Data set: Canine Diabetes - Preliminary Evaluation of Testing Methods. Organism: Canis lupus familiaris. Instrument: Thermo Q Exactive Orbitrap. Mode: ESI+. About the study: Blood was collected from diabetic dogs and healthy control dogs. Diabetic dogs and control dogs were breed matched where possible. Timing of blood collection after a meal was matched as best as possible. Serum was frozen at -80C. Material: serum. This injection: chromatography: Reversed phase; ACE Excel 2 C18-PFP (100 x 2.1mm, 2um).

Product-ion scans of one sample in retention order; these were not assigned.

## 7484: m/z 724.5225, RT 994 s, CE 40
STRONG (over 30%):
361.2754; 91.0543; 667.2678; 105.0696; 55.0503; 600.1359; 79.0547; 99.0695; 118.0134; 69.0704; 261.8158; 85.0006

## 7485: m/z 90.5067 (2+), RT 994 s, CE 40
STRONG (over 30%):
57.5752; 66.7186; 109.6826

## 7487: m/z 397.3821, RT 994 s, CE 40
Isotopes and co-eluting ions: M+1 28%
STRONG (over 30%):
184.0735; 93.0697; 74.9376; 105.0696; 115.9638

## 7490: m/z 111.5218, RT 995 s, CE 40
STRONG (over 30%):
97.0096; 88.0041; 98.0070
MEDIUM (10 to 30%):
89.0017; 106.0147

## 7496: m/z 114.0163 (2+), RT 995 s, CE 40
STRONG (over 30%):
83.0605; 99.0059; 90.0006; 71.0293; 100.0059; 74.0601; 91.0007
MEDIUM (10 to 30%):
121.9661; 121.9578; 54.0341; 115.6091; 108.0106; 194.0591; 119.9562; 73.0761; 129.8508; 101.5094; 50.7007; 129.1046

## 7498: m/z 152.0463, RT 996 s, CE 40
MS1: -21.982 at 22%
STRONG (over 30%):
97.0095; 88.0043
MEDIUM (10 to 30%):
98.0072; 115.9641; 89.0020; 133.9748; 111.0201; 106.0146
WEAK (up to 10%):
116.9722; 117.9593; 78.9989; 138.9797; 112.0177

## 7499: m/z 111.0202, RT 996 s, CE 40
STRONG (over 30%):
97.0095; 88.0044
MEDIUM (10 to 30%):
98.0072
WEAK (up to 10%):
106.0146; 87.0041; 51.9736

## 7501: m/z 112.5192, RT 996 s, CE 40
STRONG (over 30%):
98.0073; 89.0019
MEDIUM (10 to 30%):
83.0608; 99.0057; 107.0125
WEAK (up to 10%):
62.0440

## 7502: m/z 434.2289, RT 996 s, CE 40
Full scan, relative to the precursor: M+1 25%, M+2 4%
STRONG (over 30%):
77.0418; 93.0368; 91.0574; 79.0210
MEDIUM (10 to 30%):
61.0107; 75.0262; 59.0314; 86.0964; 411.2129; 73.0470; 105.0730; 95.0158
WEAK (up to 10%):
184.0727; 100.0575; 124.9998; 62.9900; 71.0730; 116.0525; 140.9842; 114.0732; 77.0053; 434.2296

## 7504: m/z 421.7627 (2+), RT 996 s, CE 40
STRONG (over 30%):
86.0964; 506.3625; 189.0053; 124.9997; 184.0732
MEDIUM (10 to 30%):
337.1675; 71.0728; 163.0158; 507.3623; 140.9848; 174.9893; 131.0001
WEAK (up to 10%):
155.0004; 67.0546; 339.1617; 116.9843; 153.9923; 95.0853; 102.0914; 203.0212; 502.3260; 143.0005; 169.0164; 71.0854; 336.9943; 228.2629; 244.4551; 447.2829

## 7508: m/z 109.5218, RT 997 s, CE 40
STRONG (over 30%):
87.0040; 74.9977
MEDIUM (10 to 30%):
96.0092; 98.0135; 84.0028
WEAK (up to 10%):
71.9404; 69.0447

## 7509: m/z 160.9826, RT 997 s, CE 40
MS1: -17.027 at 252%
STRONG (over 30%):
120.0558; 92.0761; 132.9909
MEDIUM (10 to 30%):
69.9915

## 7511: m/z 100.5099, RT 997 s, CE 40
STRONG (over 30%):
60.0447
MEDIUM (10 to 30%):
59.0606

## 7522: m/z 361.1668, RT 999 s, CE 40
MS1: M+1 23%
STRONG (over 30%):
76.0653; 62.1073; 109.4809; 53.2238; 141.8190; 188.9889

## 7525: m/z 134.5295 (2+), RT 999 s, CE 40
STRONG (over 30%):
99.0059; 100.0058; 90.0007
MEDIUM (10 to 30%):
101.5085; 91.0006; 119.9572; 108.0114; 102.5086; 137.9671; 110.5139; 120.9652
WEAK (up to 10%):
121.9573; 139.9670; 111.5137; 109.0110; 113.0171; 99.5075; 122.9648; 90.5023; 98.5079

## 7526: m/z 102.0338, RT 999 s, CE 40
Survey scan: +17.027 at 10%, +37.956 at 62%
STRONG (over 30%):
60.0447
MEDIUM (10 to 30%):
59.0606
WEAK (up to 10%):
61.0397; 61.0480

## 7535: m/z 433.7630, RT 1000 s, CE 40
STRONG (over 30%):
77.0418; 93.0368; 91.0576; 86.0966
MEDIUM (10 to 30%):
79.0210; 61.0107; 59.0314; 75.0262; 411.2124; 124.9997; 184.0731; 73.0469; 105.0734; 71.0731
WEAK (up to 10%):
131.0001; 163.0153; 116.0527; 140.9842; 100.0576; 95.0161; 98.9841; 167.0004; 62.9898; 69.0702; 154.9997; 55.0546

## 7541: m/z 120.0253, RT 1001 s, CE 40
STRONG (over 30%):
60.0447
WEAK (up to 10%):
93.0448

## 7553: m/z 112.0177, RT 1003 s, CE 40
STRONG (over 30%):
88.0041; 89.0021; 97.0096
MEDIUM (10 to 30%):
64.9342

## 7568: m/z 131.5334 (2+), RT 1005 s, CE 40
STRONG (over 30%):
97.0096; 88.0043; 99.5121
MEDIUM (10 to 30%):
98.0072; 115.9641; 108.5175; 89.0020; 106.0146; 133.9748
WEAK (up to 10%):
116.9722; 100.5100; 117.9593; 138.9798; 97.5116

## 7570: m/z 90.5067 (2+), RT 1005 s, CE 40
STRONG (over 30%):
119.3745; 146.8507; 60.2281; 86.7777

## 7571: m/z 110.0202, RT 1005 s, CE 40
STRONG (over 30%):
87.0041; 97.0095; 88.0043
MEDIUM (10 to 30%):
74.9977; 81.0206; 96.0090; 61.0551
WEAK (up to 10%):
50.9475

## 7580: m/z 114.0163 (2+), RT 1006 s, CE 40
STRONG (over 30%):
74.0600; 90.0008; 91.0008; 99.0057; 100.0056; 71.0293
MEDIUM (10 to 30%):
82.5372; 137.9674; 109.0109; 134.6979; 121.9572; 220.2117; 187.7773; 57.1014; 88.7679; 123.0833; 70.9165; 223.8512; 73.4355; 50.3009

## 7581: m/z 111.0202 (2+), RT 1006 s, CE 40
STRONG (over 30%):
97.0096; 88.0043
MEDIUM (10 to 30%):
88.5029; 98.0077; 115.9644; 95.8136; 92.4341; 87.0040
WEAK (up to 10%):
57.6867; 100.6733; 53.5410; 53.2400; 82.3703; 55.7033

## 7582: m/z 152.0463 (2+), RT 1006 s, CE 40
STRONG (over 30%):
97.0095; 88.0043; 99.5120
MEDIUM (10 to 30%):
98.0072; 108.5174; 111.0201; 89.0020; 115.9638; 100.5100; 133.9745
WEAK (up to 10%):
106.0146; 109.5154; 116.9720; 138.9797; 78.9988; 112.0177; 90.5065; 100.0142; 117.9594; 97.5116

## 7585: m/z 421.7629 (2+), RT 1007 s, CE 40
STRONG (over 30%):
86.0965; 506.3616; 184.0734; 189.0053; 124.9998
MEDIUM (10 to 30%):
163.0157; 71.0732; 174.9901; 98.9845
WEAK (up to 10%):
337.1673; 447.2875; 157.0159; 507.3679; 102.0916; 222.2520; 171.0313; 95.0856; 185.0123; 141.4241; 71.1630; 69.0700; 149.0116; 85.7869; 72.0950; 79.0540; 104.5601; 75.3351; 78.5154

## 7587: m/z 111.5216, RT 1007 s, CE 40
STRONG (over 30%):
97.0095; 88.0043
MEDIUM (10 to 30%):
89.0021; 106.0147; 98.0070
WEAK (up to 10%):
50.0578

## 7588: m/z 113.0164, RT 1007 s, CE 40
STRONG (over 30%):
98.0072; 99.0063; 71.0605; 89.0021; 60.9142

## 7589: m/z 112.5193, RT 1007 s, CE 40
STRONG (over 30%):
98.0070; 89.0019
MEDIUM (10 to 30%):
107.0126; 65.4625

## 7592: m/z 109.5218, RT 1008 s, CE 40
STRONG (over 30%):
87.0039
MEDIUM (10 to 30%):
74.9975; 96.0093; 98.0135
WEAK (up to 10%):
69.0449; 84.0031

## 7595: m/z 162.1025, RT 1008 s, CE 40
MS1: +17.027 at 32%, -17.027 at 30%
STRONG (over 30%):
162.1016; 132.9907
MEDIUM (10 to 30%):
120.0557; 122.0848; 91.9640

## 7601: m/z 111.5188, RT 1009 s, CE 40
STRONG (over 30%):
97.0095; 98.0073; 88.0041; 89.0021

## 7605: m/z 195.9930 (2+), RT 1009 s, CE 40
STRONG (over 30%):
155.9744; 125.9643; 178.9902; 143.9747
MEDIUM (10 to 30%):
102.9482; 72.9375; 113.9635; 116.4672; 68.9429; 51.9402; 150.6229; 309.0119; 142.1593; 58.6578; 225.4865; 237.9678

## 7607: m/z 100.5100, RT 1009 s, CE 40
STRONG (over 30%):
60.0447
MEDIUM (10 to 30%):
59.0607

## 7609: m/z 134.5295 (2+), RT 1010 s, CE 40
STRONG (over 30%):
99.0059; 100.0057; 90.0008; 101.5085; 91.0007
MEDIUM (10 to 30%):
102.5086; 119.9570; 110.5140; 137.9671; 108.0114; 111.5140; 121.9570; 139.9669
WEAK (up to 10%):
109.0108; 99.5077; 120.9654; 113.0171; 90.5026; 142.9735; 122.9648; 114.0165; 94.0399

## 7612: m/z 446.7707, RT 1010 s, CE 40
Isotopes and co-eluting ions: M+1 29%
STRONG (over 30%):
86.0963; 184.0722; 91.0576; 57.0700
MEDIUM (10 to 30%):
395.1671; 358.9146

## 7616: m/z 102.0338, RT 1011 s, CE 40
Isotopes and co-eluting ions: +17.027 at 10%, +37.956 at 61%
STRONG (over 30%):
60.0448
MEDIUM (10 to 30%):
59.0607
WEAK (up to 10%):
61.0398; 61.0481

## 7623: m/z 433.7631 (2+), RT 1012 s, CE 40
STRONG (over 30%):
86.0964; 77.0418; 93.0368; 506.3618; 91.0578; 184.0735; 411.2107; 61.0107
MEDIUM (10 to 30%):
79.0211; 124.9999; 71.0730; 140.9842; 163.0159; 75.0262; 73.0469
WEAK (up to 10%):
95.0157; 154.9995; 189.0057; 131.0001; 83.0854; 507.3631; 142.9999; 185.0112; 98.9837; 167.0005; 100.0577; 102.0368; 359.1648

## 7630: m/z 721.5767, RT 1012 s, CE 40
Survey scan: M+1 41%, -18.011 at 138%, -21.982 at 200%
STRONG (over 30%):
397.2734; 721.5752; 184.0737
MEDIUM (10 to 30%):
179.7843; 340.6807; 104.8879; 125.0002; 414.9548; 225.7787

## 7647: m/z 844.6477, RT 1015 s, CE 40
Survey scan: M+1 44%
STRONG (over 30%):
184.0733; 86.0964
MEDIUM (10 to 30%):
124.9997; 786.5955
WEAK (up to 10%):
367.0490; 295.1673; 314.7926; 192.2008; 174.1002; 306.2382

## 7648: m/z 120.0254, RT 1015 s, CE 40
STRONG (over 30%):
60.0448
MEDIUM (10 to 30%):
93.0449
WEAK (up to 10%):
110.9064

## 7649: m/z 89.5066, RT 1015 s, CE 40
STRONG (over 30%):
65.8455; 63.4695; 68.1018; 57.8489

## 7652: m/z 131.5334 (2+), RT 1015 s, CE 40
STRONG (over 30%):
97.0095; 88.0043
MEDIUM (10 to 30%):
99.5121; 98.0072; 115.9641; 108.5175; 89.0021; 106.0149; 133.9748
WEAK (up to 10%):
116.9723; 100.5099; 111.0201; 138.9800; 109.5153; 117.9596; 107.0124

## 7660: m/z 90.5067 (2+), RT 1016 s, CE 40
STRONG (over 30%):
63.8568; 62.7023; 153.7200; 70.2126; 101.3619

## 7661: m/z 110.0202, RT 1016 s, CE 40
STRONG (over 30%):
87.0041; 97.0096; 88.0046
MEDIUM (10 to 30%):
74.9974; 70.9391

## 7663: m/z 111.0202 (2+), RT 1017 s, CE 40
STRONG (over 30%):
97.0096; 88.0041
MEDIUM (10 to 30%):
115.9638; 116.9716; 89.0018; 88.5032; 106.0147; 62.7034; 129.8747; 195.9342
WEAK (up to 10%):
92.9453; 93.1194; 101.0325

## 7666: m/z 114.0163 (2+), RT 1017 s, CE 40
STRONG (over 30%):
74.0600; 71.0291; 91.0008; 99.0060
MEDIUM (10 to 30%):
90.0005; 100.0059; 121.9566; 80.0346; 139.3289; 119.9571; 112.4739; 146.9805; 102.5087; 100.6512; 96.2389; 59.8226; 57.7447

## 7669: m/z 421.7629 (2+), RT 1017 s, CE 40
STRONG (over 30%):
86.0964; 506.3599
MEDIUM (10 to 30%):
163.0161; 184.0732; 507.3611; 124.9999; 174.9893; 140.9842; 189.0060; 337.1675; 131.0005
WEAK (up to 10%):
98.9841; 71.0854; 203.0207; 95.0856; 234.5029; 71.0733; 157.0156; 169.0154; 69.0699; 66.6573

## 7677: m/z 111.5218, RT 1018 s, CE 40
STRONG (over 30%):
97.0096; 88.0041; 88.5029
MEDIUM (10 to 30%):
98.0073; 56.7315; 67.3234; 50.7436; 91.7101

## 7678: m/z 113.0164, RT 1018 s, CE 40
STRONG (over 30%):
98.0072; 99.0057; 55.4420; 94.6636; 73.2115; 83.2941

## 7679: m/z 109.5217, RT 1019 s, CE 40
STRONG (over 30%):
87.0039
MEDIUM (10 to 30%):
74.9978; 96.0093; 98.0134; 84.0030
WEAK (up to 10%):
69.0447
